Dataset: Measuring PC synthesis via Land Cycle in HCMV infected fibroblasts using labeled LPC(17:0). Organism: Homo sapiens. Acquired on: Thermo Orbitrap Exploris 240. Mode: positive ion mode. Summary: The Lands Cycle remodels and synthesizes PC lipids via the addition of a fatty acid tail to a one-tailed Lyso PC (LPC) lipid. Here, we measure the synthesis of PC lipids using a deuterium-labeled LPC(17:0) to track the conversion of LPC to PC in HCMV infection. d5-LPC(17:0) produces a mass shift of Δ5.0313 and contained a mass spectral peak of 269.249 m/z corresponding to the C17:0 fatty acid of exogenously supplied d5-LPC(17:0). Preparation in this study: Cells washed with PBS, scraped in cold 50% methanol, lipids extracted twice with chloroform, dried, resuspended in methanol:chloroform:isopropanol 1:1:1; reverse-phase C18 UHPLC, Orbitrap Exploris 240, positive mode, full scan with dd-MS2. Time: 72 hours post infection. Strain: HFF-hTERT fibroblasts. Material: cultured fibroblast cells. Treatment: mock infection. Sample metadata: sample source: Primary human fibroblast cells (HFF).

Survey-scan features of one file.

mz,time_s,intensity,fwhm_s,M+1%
482.3241,309,1.9e5,8,29
398.3346,309,5.1e4,9,-
529.4021,310,1.4e5,9,52
423.2693,310,8.4e4,8,25
397.2731,310,7.5e4,8,-
560.3347,310,4.9e4,8,-
679.4722,310,4.9e4,3,-
372.1012,310,4.4e4,16,-
378.2663,310,7.8e4,8,-
421.3096,310,6.3e4,7,-
422.2733,310,5.4e4,6,-
505.2060,310,4.8e4,8,-
374.3071,311,3.0e5,8,26
379.2625,311,2.8e5,8,29
401.2445,311,2.1e5,8,-
257.2477,311,1.9e5,8,28
239.2369,311,1.4e5,8,18
415.2368,311,8.9e4,8,26
572.4884,311,7.6e4,12,-
400.2483,311,5.8e4,8,-
367.3207,311,4.3e4,5,-
720.4811,311,3.9e4,9,53
265.2526,312,1.6e5,9,17
600.5196,312,1.4e5,7,48
683.5436,312,1.3e5,6,50
432.4047,312,1.0e5,6,27
357.2806,312,9.8e4,8,-
546.3547,312,9.7e4,8,28
458.4009,312,8.3e4,7,-
373.3107,312,7.7e4,7,-
341.2688,312,7.2e4,11,-
348.3109,312,7.0e4,8,-
421.2535,312,5.7e4,4,-
496.3757,312,5.6e4,9,-
388.3228,312,4.5e4,7,-
383.3998,312,4.1e4,6,-
537.5351,312,4.1e4,7,-
437.2188,312,4.1e4,7,-
642.5149,312,4.1e4,6,-
397.3313,312,1.9e5,13,-
673.4814,312,9.6e4,7,56
369.2402,312,7.4e4,8,-
416.3541,312,5.3e4,8,-
304.2612,313,1.9e5,9,-
680.4500,313,1.4e5,16,51
467.3518,313,1.0e5,6,34
682.4660,313,8.5e4,13,-
495.3831,313,7.6e4,6,-
704.4862,313,5.5e4,9,-
402.2479,313,4.9e4,6,-
714.5159,313,4.8e4,9,-
713.5122,315,9.7e4,9,-
423.3945,315,7.2e4,7,-
683.4687,315,5.5e4,10,-
598.4888,315,4.4e4,6,-
708.4813,315,2.6e5,9,54
445.1200,315,5.9e4,9,28
681.4879,315,4.1e4,12,-
503.1074,315,4.0e4,20,-
550.3868,316,6.6e4,9,-
292.2611,317,1.2e5,8,-
438.3941,317,7.5e4,13,-
693.4863,317,5.2e4,9,-
343.1693,318,6.0e4,11,-
339.2894,318,4.5e4,9,-
706.4657,319,8.6e4,9,60
379.2820,319,7.9e4,9,25
357.3000,319,4.6e4,9,-
391.3419,320,1.2e5,7,-
374.2904,320,7.4e4,6,-
303.2894,320,6.3e4,6,21
695.5022,320,4.4e4,13,-
696.4814,320,4.0e5,8,38
303.2319,320,4.7e4,6,-
413.3238,321,2.5e5,6,24
718.4637,321,4.3e4,8,-
690.4707,322,1.9e5,11,-
408.3684,322,5.1e4,7,-
466.3291,322,4.1e4,7,-
664.4551,323,1.7e5,16,46
297.2788,323,7.6e4,6,33
701.5124,323,5.4e4,14,-
538.3870,323,3.9e4,9,55
311.1795,324,7.3e4,11,28
383.3134,324,5.8e4,6,-
522.3556,324,4.0e4,11,-
691.4740,324,7.9e4,11,-
622.5155,324,6.4e4,26,-
637.4683,324,4.6e4,8,71
628.1948,325,5.5e4,7,49
727.5284,325,4.8e4,7,-
378.3093,325,4.6e4,5,-
616.3973,325,4.1e4,5,-
722.4971,325,3.0e5,8,45
367.2820,325,1.4e5,6,20
615.4554,325,5.7e4,8,54
372.3132,326,1.9e5,6,22
699.4969,326,1.4e5,7,40
332.3209,326,1.3e5,6,-
350.3315,326,8.7e4,6,-
345.3000,326,5.7e4,6,-
467.3519,327,2.7e5,5,36
495.3833,327,1.9e5,6,46
351.2870,327,1.1e5,8,26
327.2894,327,1.0e5,5,17
655.4710,327,4.5e4,8,48
423.1816,327,8.9e4,6,18
453.3362,327,8.6e4,6,37
419.2362,328,8.2e4,6,33
423.3947,328,5.9e4,6,36
439.3395,328,5.3e4,7,45
786.5945,328,4.5e4,4,61
450.3788,329,7.0e4,5,-
298.3105,329,5.8e4,6,-
593.4423,329,5.6e4,7,-
571.4290,329,5.2e4,9,-
455.3343,329,3.4e5,6,27
398.3630,329,2.3e5,23,-
415.3419,329,1.6e5,6,24
678.4706,329,8.2e4,14,-
669.4862,329,6.3e4,7,-
433.3524,330,4.6e4,5,-
534.4732,330,4.6e4,4,-
742.5688,330,5.7e4,4,-
296.2949,330,5.5e4,6,-
602.3820,330,4.5e4,6,-
651.5671,330,4.4e4,9,54
437.4102,331,1.8e5,5,29
283.2632,332,9.0e4,16,-
237.0793,332,7.6e4,4,-
527.4026,332,3.9e4,6,-
434.1697,332,1.9e5,5,39
710.4967,332,1.4e5,10,69
626.3536,332,1.3e5,4,-
317.3050,333,1.9e5,6,18
736.5124,333,1.2e5,10,53
698.5414,333,6.2e4,3,-
410.3476,333,4.1e4,3,-
741.5434,333,4.0e4,9,-
704.4862,334,3.2e5,9,49
683.5019,334,1.7e5,6,35
709.5177,334,1.2e5,8,31
710.4476,334,7.5e4,4,-
549.4158,334,6.8e4,10,-
441.2981,334,6.8e4,21,-
287.3042,334,5.0e4,6,-
490.2280,334,4.5e4,8,-
679.4739,334,4.4e4,15,-
505.3894,334,4.3e4,4,-
530.4207,334,1.2e5,7,34
437.3240,334,5.2e4,3,-
536.3708,334,4.5e4,7,-
708.5171,334,4.1e4,4,-
589.5642,335,1.4e5,4,-
342.3367,335,1.1e5,6,-
539.5508,335,9.9e4,4,54
590.5673,335,9.1e4,3,-
454.3743,335,5.3e4,6,-
817.5444,335,4.4e4,4,-
385.4152,336,2.0e5,4,20
355.2519,336,9.1e4,9,-
654.5150,336,8.8e4,4,-
489.4151,336,6.9e4,4,-
363.2527,336,6.3e4,17,-
399.3664,336,6.0e4,20,-
537.3715,336,4.2e4,4,-
431.1692,336,1.1e5,4,-
693.6139,336,9.5e4,10,-
311.2947,336,5.7e4,6,-
568.3634,336,5.6e4,14,-
600.5194,336,5.0e4,6,-
295.1945,336,4.8e4,4,-
724.5125,337,3.1e5,4,29
363.1819,337,7.3e4,6,-
664.5849,337,2.2e5,6,42
386.3993,337,9.3e4,4,-
812.5868,337,6.9e4,8,-
447.3475,338,1.0e5,5,-
610.4882,338,6.5e4,4,-
450.3044,339,2.6e5,6,-
399.3275,339,1.3e5,6,-
418.3891,339,1.2e5,6,-
384.3271,339,7.0e4,6,-
721.4899,339,6.7e4,4,-
697.5167,339,5.3e4,6,-
380.3524,339,5.0e4,24,-
769.5737,339,3.2e5,4,51
773.5874,339,3.1e5,4,41
428.2796,339,2.4e5,6,-
249.2577,339,2.1e5,4,-
465.2500,339,2.1e5,5,-
801.5763,339,1.6e5,4,-
423.2678,339,1.2e5,6,-
468.3147,339,1.2e5,6,-
531.2716,339,7.9e4,10,-
719.5789,339,6.7e4,6,-
453.2245,339,6.0e4,12,-
397.2716,340,4.4e5,6,25
449.2849,340,4.0e5,4,29
784.6824,340,3.2e5,4,62
